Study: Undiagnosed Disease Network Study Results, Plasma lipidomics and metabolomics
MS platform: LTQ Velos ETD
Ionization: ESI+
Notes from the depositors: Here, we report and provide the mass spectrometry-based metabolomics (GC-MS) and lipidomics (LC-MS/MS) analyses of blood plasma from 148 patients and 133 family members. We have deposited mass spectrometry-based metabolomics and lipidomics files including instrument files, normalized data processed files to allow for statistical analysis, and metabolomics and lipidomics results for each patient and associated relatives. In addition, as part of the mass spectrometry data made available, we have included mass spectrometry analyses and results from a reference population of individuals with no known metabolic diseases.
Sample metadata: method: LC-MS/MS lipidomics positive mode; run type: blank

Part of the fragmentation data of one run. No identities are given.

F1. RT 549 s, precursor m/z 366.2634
strong (>30%): 279.252 88.122 349.320 348.377
medium (5-30%): 280.909 309.062 282.005 280.188 306.274 320.391 221.178 193.191 284.939 305.262 278.005 283.772
weak (<5%): 303.188 308.283 327.774 227.923 266.148 332.279

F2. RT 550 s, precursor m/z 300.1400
strong (>30%): 282.257 283.238
medium (5-30%): 242.062 240.175 172.119 162.036 152.069 212.149 159.997 213.879 258.203 254.116
weak (<5%): 218.030 241.172 265.218 244.134 204.984 266.218 274.965 272.303 256.207 197.086

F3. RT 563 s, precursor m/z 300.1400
strong (>30%): 283.272 282.295
medium (5-30%): 236.083 215.909 241.218 269.955 198.978 142.184 255.851 180.130 173.186 182.182 251.312
weak (<5%): 206.846 174.063

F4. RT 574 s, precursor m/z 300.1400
strong (>30%): 283.173 282.278
medium (5-30%): 258.200 130.087 241.215 229.195 242.166 254.286 223.112 215.001 141.069 226.127 283.794
weak (<5%): 281.294 257.258 233.251 259.170 264.005 146.175 199.209 83.106 219.801

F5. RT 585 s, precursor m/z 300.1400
strong (>30%): 283.204 282.132
medium (5-30%): 226.269 240.246 147.194 265.089 258.267 242.183 246.153 241.203 264.136
weak (<5%): 111.096 222.134 212.269 218.044 255.088 213.117 214.025 131.009 114.123 159.143

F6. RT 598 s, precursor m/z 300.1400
strong (>30%): 282.252 283.204
medium (5-30%): 258.162 256.061 240.211 244.200 255.217 264.181 254.129 126.125 197.129 100.939 272.280 249.192 165.913
weak (<5%): 171.175 128.993 194.241 242.175 134.041 88.103 239.204

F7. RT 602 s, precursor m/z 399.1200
strong (>30%): 299.176
medium (5-30%): 199.046 255.240
weak (<5%): 380.759 317.019 353.415 338.947 213.110 341.158

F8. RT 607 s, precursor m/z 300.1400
strong (>30%): 282.174 283.171
medium (5-30%): 258.206 241.084 199.215 211.232 259.115 264.303 198.183 123.144 200.104 169.830
weak (<5%): 240.190 214.169 250.890 167.934 254.966 286.269 196.138

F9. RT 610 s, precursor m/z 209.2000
strong (>30%): 148.992 191.007 167.003
medium (5-30%): 139.110 182.166
weak (<5%): 192.141 121.139 150.879

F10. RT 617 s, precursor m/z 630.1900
strong (>30%): 373.032 370.964 447.072 595.119 372.080 223.057
medium (5-30%): 357.032 225.007 355.214 445.125 612.749 613.486 356.118 224.025 544.934 611.690 547.961 569.605 299.015 446.027 378.393 570.306

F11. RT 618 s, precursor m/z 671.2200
strong (>30%): 589.122 613.056 627.236 586.028 483.286
medium (5-30%): 589.973 652.898 223.098 611.288 569.979 583.585 337.141 653.732 608.820 507.020 541.020 498.655 457.240 449.149 663.677 517.838 640.989

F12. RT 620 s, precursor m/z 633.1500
strong (>30%): 550.911 575.164
medium (5-30%): 615.406 551.594 573.599 588.831 547.980 368.456 253.190 548.974 557.531 556.813 391.226 561.196 571.687 597.078 595.329 577.505 518.401 575.854 607.964 455.007
